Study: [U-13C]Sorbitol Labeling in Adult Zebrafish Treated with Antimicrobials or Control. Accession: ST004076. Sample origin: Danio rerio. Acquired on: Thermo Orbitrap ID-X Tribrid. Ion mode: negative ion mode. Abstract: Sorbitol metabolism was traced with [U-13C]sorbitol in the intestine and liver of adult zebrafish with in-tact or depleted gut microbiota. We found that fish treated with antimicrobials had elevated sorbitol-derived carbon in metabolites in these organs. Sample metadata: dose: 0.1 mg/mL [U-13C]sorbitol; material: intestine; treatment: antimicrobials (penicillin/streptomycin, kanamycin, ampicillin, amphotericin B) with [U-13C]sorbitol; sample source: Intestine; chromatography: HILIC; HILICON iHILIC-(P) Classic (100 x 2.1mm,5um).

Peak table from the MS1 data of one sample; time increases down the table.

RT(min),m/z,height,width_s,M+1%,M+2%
8.45,150.023,1.0e4,9,-,-
8.45,81.953,7.9e3,5,-,-
8.45,124.026,5.6e3,8,-,-
8.45,123.957,5.1e3,8,-,-
8.45,106.981,4.7e3,5,-,-
8.46,125.007,7.9e4,5,-,-
8.46,499.053,6.5e4,6,11,14
8.46,117.019,1.2e4,20,-,-
8.46,374.038,4.9e3,6,-,-
8.46,150.024,4.0e3,8,-,-
8.47,125.005,2.3e4,8,-,-
8.47,250.022,1.0e4,7,-,-
8.47,624.068,9.8e3,7,15,27
8.47,131.035,5.8e3,4,-,-
8.47,106.981,4.9e3,7,-,-
8.48,89.025,1.4e4,4,-,-
8.48,127.007,8.3e3,8,-,-
8.48,173.424,4.5e3,6,-,-
8.50,106.981,5.7e3,5,-,-
8.51,124.022,5.8e3,4,-,-
8.51,245.045,5.0e3,10,-,-
8.51,466.125,4.8e3,9,-,-
8.53,124.018,8.8e3,5,-,-
8.53,341.109,5.9e3,10,-,-
8.53,245.043,5.0e3,13,-,-
8.56,206.012,7.7e3,21,10,-
8.57,401.131,9.3e3,12,-,-
8.57,217.005,7.0e3,4,-,-
8.60,120.038,7.4e3,2,-,-
8.63,88.041,5.5e4,8,-,-
8.63,102.057,6.0e3,3,9,-
8.65,119.976,9.7e3,8,-,-
8.66,89.025,1.2e5,10,-,-
8.66,125.007,9.6e3,5,-,-
8.66,102.056,8.3e3,12,-,-
8.67,122.976,4.8e3,12,-,-
8.68,118.993,7.5e3,14,-,-
8.68,87.009,4.1e3,7,-,-
8.69,132.868,9.7e3,27,-,-
8.71,125.900,4.6e4,9,-,-
8.72,195.051,1.2e5,9,3,-
8.72,130.087,2.7e4,26,-,-
8.72,127.015,5.2e3,83,-,-
8.73,89.025,1.2e5,3,-,-
8.73,191.067,8.0e3,8,-,-
8.75,162.982,2.4e4,19,-,-
8.75,142.020,1.6e4,11,-,-
8.75,208.985,5.2e3,10,-,-
8.76,125.900,4.8e4,3,-,-
8.78,145.058,8.9e3,3,-,-
8.79,109.041,7.3e3,28,-,-
8.79,292.058,5.2e3,8,-,-
8.79,365.135,4.9e3,8,25,-
8.80,128.035,5.3e4,4,-,-
8.80,347.103,1.5e4,10,11,5
8.80,227.065,9.9e3,12,-,-
8.80,88.041,6.8e3,3,-,-
8.81,125.900,4.6e4,5,-,-
8.83,128.035,5.0e4,4,-,-
8.83,119.037,1.5e4,4,-,-
8.83,141.020,1.4e4,11,-,-
8.83,89.026,4.7e3,11,-,-
8.83,154.065,4.0e3,8,-,-
8.84,313.113,1.0e4,6,8,-
8.85,291.131,1.1e4,5,13,-
8.85,230.039,4.6e3,8,-,-
8.86,487.178,6.6e3,8,22,-
8.87,240.118,6.3e3,10,-,-
8.87,208.057,5.6e3,11,-,-
8.88,87.009,7.7e3,2,-,-
8.90,239.115,1.4e5,7,-,-
8.90,155.002,1.3e5,2,-,-
8.90,131.035,7.9e4,11,2,-
8.90,134.866,5.3e3,6,-,-
8.91,165.040,9.5e3,10,-,-
8.91,171.066,4.8e3,16,-,-
8.92,146.046,5.9e4,8,3,-
8.92,87.009,1.3e4,5,-,-
8.92,371.094,7.1e3,7,9,-
8.92,311.108,5.7e3,8,-,-
8.92,104.035,4.3e3,8,-,-
8.93,390.102,4.1e3,9,-,-
8.94,89.025,1.2e5,4,1,-
8.94,134.894,4.3e3,30,-,-
8.94,87.045,4.1e3,12,-,-
8.97,142.020,1.9e4,25,-,-
8.97,157.123,1.8e4,80,-,-
8.97,87.009,1.2e4,5,-,-
8.97,106.041,7.4e3,14,-,-
8.98,125.900,5.1e4,16,-,-
8.98,156.991,2.9e4,75,-,-
8.99,129.056,5.8e3,77,-,-
9.00,182.989,8.1e4,40,-,-
9.00,320.092,3.5e4,7,12,4
9.00,127.897,9.3e3,32,-,-
9.02,89.024,1.3e5,7,-,-
9.03,94.981,4.3e4,13,-,-
9.03,239.077,6.4e3,9,12,-
9.04,162.982,2.9e4,22,-,-
9.06,325.089,9.6e3,16,-,-
9.07,113.036,9.8e4,3,-,-
9.07,120.038,2.1e4,7,-,-
9.08,200.050,2.4e4,8,-,-
9.09,89.024,1.2e5,2,2,-
9.09,114.936,5.2e4,22,1,28
9.09,125.900,3.1e4,4,-,-
9.09,214.048,6.9e3,8,-,-
9.10,110.985,4.1e4,7,-,-
9.10,114.020,3.6e4,5,2,-
9.10,216.023,3.9e3,8,-,-
9.11,113.036,1.1e5,5,-,-
9.12,89.025,1.2e5,6,-,-
9.12,213.049,5.9e3,8,-,-
9.12,106.041,5.7e3,5,-,-
9.12,187.072,5.0e3,10,-,-
9.13,95.025,6.3e3,10,-,-
9.14,73.030,3.4e4,22,-,-
9.16,359.168,5.2e3,9,-,-
9.17,175.025,1.2e5,7,-,-
9.17,78.959,9.2e4,3,-,-
9.17,113.036,4.9e4,4,-,-
9.18,74.025,5.5e4,3,-,-
9.18,146.966,4.9e4,14,-,-
9.19,89.024,1.2e5,5,1,-
9.22,186.038,6.7e3,9,-,-
9.24,78.959,1.5e5,5,-,-
9.24,195.051,1.3e5,7,1,-
9.24,74.025,7.5e4,6,-,-
9.26,196.054,4.1e3,8,-,-
9.27,404.105,3.5e4,9,13,3
9.27,288.120,1.3e4,10,12,-
9.27,446.152,5.0e3,7,19,-
9.27,248.974,4.6e3,9,-,-
9.28,254.015,5.7e3,34,-,-
9.28,221.066,4.3e3,10,-,-
9.29,147.946,7.7e3,50,-,-
9.29,377.086,7.6e3,11,14,40
9.30,341.109,7.1e4,8,10,2
9.30,401.130,4.5e4,8,-,-
9.30,161.045,3.5e4,9,5,-
9.31,94.981,4.1e4,14,-,-
9.32,106.041,6.8e3,9,-,-
9.33,89.024,1.3e5,8,-,-
9.33,112.052,1.5e4,64,-,-
9.33,121.031,5.7e3,13,-,-
9.33,402.133,4.5e3,11,-,-
9.34,101.024,1.7e4,30,-,-
9.37,149.944,4.2e3,26,-,-
9.38,182.989,9.0e4,7,-,-
9.38,134.866,4.0e3,9,-,-
9.39,302.136,1.4e4,10,12,-
9.40,146.966,9.3e4,26,-,-
9.40,103.040,3.2e4,55,-,-
9.40,83.025,1.7e4,27,-,-
9.40,101.061,5.1e3,74,-,-
9.41,106.041,6.5e3,11,-,-
9.41,88.004,4.8e3,27,-,-
9.43,89.024,1.3e5,5,-,-
9.44,132.868,7.9e3,29,-,-
9.45,237.084,5.4e3,10,-,-
9.46,85.029,5.7e3,18,-,-
9.47,112.999,6.1e3,54,-,-
9.48,89.024,1.2e5,2,1,-
9.48,131.083,7.2e4,7,2,-
9.48,162.982,3.2e4,38,-,-
9.48,75.009,7.7e3,57,-,-
9.49,195.051,4.4e4,7,3,-
9.49,146.025,4.9e3,80,-,-
9.49,174.992,4.7e3,37,-,-
9.50,68.996,3.8e4,24,-,-
9.50,286.060,6.6e3,8,-,-
9.50,99.020,4.3e3,67,-,-
9.52,248.974,4.6e3,5,-,-
9.53,116.928,4.4e3,12,-,-
9.54,215.032,9.7e3,8,11,36
9.54,99.006,6.3e3,33,-,-
9.55,123.989,4.1e3,15,-,-
9.56,242.051,8.7e3,9,-,-
9.57,129.019,1.7e4,35,-,-
9.58,89.025,1.2e5,5,-,-
9.60,201.025,9.2e3,61,-,-
9.60,245.114,6.1e3,7,10,-
9.60,159.066,4.9e3,29,-,-
9.61,94.981,5.9e4,21,-,-
9.61,117.019,5.5e4,10,-,-
9.61,217.003,4.5e4,64,-,-
9.61,130.087,2.9e4,56,-,-
9.61,118.993,9.2e3,10,-,-
9.62,174.957,1.0e5,59,1,-
9.62,96.970,1.4e4,25,-,-
9.62,143.107,3.9e3,65,-,-
9.63,267.072,2.7e4,8,-,-
9.63,159.030,1.2e4,11,9,-
9.65,117.019,5.4e4,8,-,-
9.65,68.996,3.5e4,5,-,-
9.65,116.072,1.7e4,74,-,-
9.66,182.989,1.0e5,18,-,-
9.66,255.233,2.6e4,68,-,-
9.66,283.264,1.1e4,68,-,-
9.67,115.040,6.6e3,23,-,-
9.67,270.101,6.4e3,66,-,-
9.67,78.959,4.9e3,9,-,-
9.67,188.067,4.7e3,7,-,-
9.68,155.002,1.4e5,6,-,-
9.68,94.981,4.4e4,5,-,-
9.68,249.055,1.1e4,9,-,-
9.68,121.031,6.1e3,14,-,-
9.68,118.051,5.0e3,9,-,-
9.69,147.030,3.9e4,16,-,-
9.69,68.996,3.1e4,2,-,-
9.69,112.999,6.4e3,25,-,-
9.70,347.054,1.1e4,7,-,-
9.70,409.051,6.8e3,9,-,-
9.71,428.059,1.8e4,8,11,-
9.71,693.119,4.4e3,7,38,-
9.71,431.033,4.2e3,12,-,-
9.72,96.970,8.9e3,7,-,-
9.73,202.079,8.5e3,62,-,-
9.73,368.038,7.9e3,11,14,-
9.73,158.046,4.6e3,9,-,-
9.75,68.996,3.5e4,10,-,-
9.75,346.066,1.1e4,2,-,-
9.76,89.024,1.2e5,10,-,-
9.76,182.989,9.7e4,10,-,-
9.76,87.009,1.4e4,36,-,-
9.76,243.009,7.5e3,66,-,-
9.78,96.970,1.0e4,7,-,-
9.78,248.973,8.1e3,78,-,-
9.79,147.030,5.1e4,15,-,-
9.80,123.902,1.4e5,36,0,52
9.80,293.176,1.3e4,68,-,-
9.81,103.040,2.5e4,6,4,7
9.81,191.019,1.7e4,19,9,-
9.81,209.030,5.5e3,18,-,-
9.81,75.009,4.9e3,4,-,-
9.82,123.902,1.4e5,3,1,55
9.82,151.043,4.2e3,36,-,-
9.83,114.936,3.6e4,26,-,-
9.83,119.037,1.3e4,9,-,-
9.84,286.060,2.6e4,7,-,-
9.84,116.035,4.6e3,4,-,-
9.85,328.059,4.0e4,7,9,4
9.86,78.959,8.3e3,2,-,-
9.86,572.080,5.0e3,8,-,-
9.88,613.161,9.3e3,6,25,-
9.88,76.519,5.1e3,7,-,-
9.88,387.089,4.2e3,7,-,-
9.89,264.054,6.1e3,8,-,-
9.90,78.959,5.4e4,2,-,-
9.90,272.088,7.1e3,7,-,-
9.91,87.009,9.3e3,7,-,-
9.91,76.520,5.7e3,9,-,-
9.92,128.035,1.1e5,2,-,-
9.92,490.146,5.2e3,7,-,-
9.92,168.038,4.9e3,3,-,-
9.93,89.025,7.7e4,3,-,-
9.93,489.143,3.0e4,6,13,5
9.93,242.085,2.2e4,2,-,-
9.93,324.083,5.9e3,14,-,-
9.94,306.089,1.7e4,5,-,-
9.94,306.092,7.2e3,7,-,-
9.94,507.160,5.9e3,6,28,-
9.95,83.025,4.6e3,6,-,-
9.95,96.970,4.6e3,6,-,-
9.95,175.047,4.2e3,9,-,-
9.96,242.086,4.1e4,6,-,-
9.96,168.047,3.6e4,7,-,-
9.96,168.045,2.7e4,7,-,-
9.96,608.213,4.6e3,5,-,-
9.97,182.990,1.1e4,9,-,-
9.97,218.035,7.5e3,10,-,-
9.97,146.039,7.4e3,9,-,-
9.97,162.984,5.9e3,5,-,-
9.97,87.009,5.6e3,4,-,-
9.97,143.036,5.3e3,3,-,-
9.98,217.005,8.9e3,9,-,-
9.98,228.064,8.4e3,9,-,-
9.98,173.424,5.0e3,12,-,-
9.99,425.147,7.2e4,6,11,4
9.99,146.042,3.3e4,4,-,-
9.99,122.985,2.0e4,8,-,-
9.99,146.042,9.3e3,6,-,-
9.99,173.423,4.9e3,8,-,-
10.00,180.030,9.4e3,17,-,-
10.00,218.037,5.8e3,6,-,-
10.00,228.066,4.1e3,7,-,-
10.01,73.030,6.1e3,6,-,-
10.02,242.090,3.5e4,5,4,50
10.02,242.091,1.6e4,2,8,-
10.02,662.104,1.1e4,10,29,-
10.02,168.049,9.3e3,10,-,-
10.02,103.059,4.7e3,10,-,-
10.02,135.030,4.4e3,12,-,-
10.02,168.050,4.3e3,8,-,-
10.02,147.043,1.1e4,10,-,-
10.02,476.166,9.6e3,8,23,-
10.02,351.094,4.1e3,10,-,-
10.04,228.051,8.9e3,10,15,-
10.04,145.052,4.5e3,5,-,-
10.05,168.030,8.1e3,6,-,-
10.05,154.027,4.3e3,11,-,-
10.06,103.041,4.6e3,3,-,-
10.07,228.049,1.3e4,12,-,-
10.07,315.081,6.4e3,12,11,-
10.07,293.099,5.1e3,9,-,-
10.07,147.031,4.7e3,7,-,-
10.08,89.025,6.3e4,3,-,-
10.08,146.043,2.6e4,4,-,-
10.11,168.028,1.2e4,13,-,-
10.12,173.057,1.1e4,10,-,-
10.12,112.987,6.1e3,5,-,-
10.13,87.009,7.7e3,2,-,-
10.13,96.970,5.2e3,4,-,-
10.13,173.058,5.2e3,10,-,-
10.14,112.052,6.4e3,6,-,-
10.15,270.082,5.9e3,10,-,-
10.16,225.061,5.5e3,7,-,-
10.17,181.038,6.8e3,8,-,-
10.17,270.084,5.0e3,10,-,-
10.19,87.009,1.1e4,20,-,-
10.19,99.007,4.0e3,7,-,-
10.20,154.062,1.7e4,25,4,-
10.20,145.014,4.9e3,12,-,-
10.21,161.046,6.7e4,9,3,-
10.21,101.024,2.2e4,20,-,-
10.21,177.040,4.6e3,13,-,-
10.24,317.055,1.6e4,7,-,-
10.26,98.025,5.7e4,11,-,-
10.28,118.993,6.4e3,8,-,-
10.29,89.025,1.2e5,3,-,-
10.29,117.019,4.1e4,22,-,-
10.30,88.040,7.1e4,8,2,-
10.30,115.004,6.8e3,8,-,-
10.30,134.866,4.2e3,29,-,-
10.30,287.049,4.2e3,5,-,-
10.31,160.061,1.5e4,8,-,-
10.31,213.016,6.5e3,8,-,-
10.32,217.007,5.1e3,6,-,-
10.33,403.556,8.5e3,10,34,-
10.33,214.033,6.2e3,8,-,-
10.35,112.052,1.4e4,39,-,-
10.36,182.989,8.9e4,16,-,-
10.36,334.125,1.1e4,8,14,-
10.36,132.868,8.2e3,35,-,-
10.37,123.902,1.2e5,31,-,-
10.37,121.031,4.9e3,13,-,-
10.38,260.136,4.5e3,11,-,-
10.39,89.024,1.3e5,7,2,-
10.39,76.970,4.0e3,28,-,-
10.40,121.031,6.3e3,12,-,-
10.42,217.003,4.0e4,41,-,-
10.42,162.041,3.1e4,7,-,-
10.42,273.038,2.9e4,7,6,-
10.42,664.117,1.6e4,7,-,-
10.42,144.030,8.7e3,8,-,-
10.42,146.025,5.0e3,38,-,-
10.42,111.020,4.3e3,40,-,-
10.43,155.002,1.4e5,37,-,-
10.43,174.957,1.2e5,2,-,-
10.43,89.025,1.2e5,4,1,-
10.43,127.897,9.5e3,36,-,-
10.43,503.162,8.1e3,11,23,-
10.43,201.025,8.0e3,36,-,-
10.44,182.989,9.4e4,39,-,-
10.44,162.982,3.0e4,46,-,-
10.44,145.050,1.2e4,22,6,-
10.44,75.009,7.8e3,33,-,-
10.45,142.020,5.6e4,51,-,-
10.45,114.936,3.0e4,22,-,-
10.45,130.087,3.0e4,54,-,-
10.45,243.009,6.9e3,45,-,-
10.45,115.040,5.1e3,52,-,-
10.45,665.120,4.1e3,7,-,-
10.46,563.183,1.8e4,11,20,-
10.46,129.056,5.4e3,30,-,-
10.46,215.067,4.1e3,8,-,-
10.47,125.900,5.3e4,12,-,-
10.47,116.934,1.1e4,35,-,-
10.47,248.973,6.9e3,46,-,-
10.47,270.101,5.6e3,39,-,-
10.47,124.040,4.2e3,39,-,-
10.48,156.991,2.3e4,22,-,-
10.48,120.038,2.3e4,21,-,-
10.48,156.946,9.4e3,49,-,-
10.48,88.004,4.6e3,28,-,-
10.49,141.020,2.5e4,19,-,-
10.49,143.035,7.6e3,30,-,-
10.49,99.020,4.7e3,22,-,-
10.50,167.997,3.0e4,7,-,-
10.53,89.025,1.2e5,17,-,-
10.53,68.996,3.9e4,32,-,-
10.53,103.040,3.1e4,38,-,-
10.53,118.993,9.4e3,5,-,-
10.54,114.936,3.1e4,11,-,-
10.54,99.006,2.2e4,19,-,-
10.54,121.029,6.2e3,43,-,-
10.55,94.981,5.5e4,32,-,-
10.55,116.072,1.5e4,27,-,-
10.55,83.025,1.5e4,32,-,-
10.55,127.015,5.2e3,52,-,-
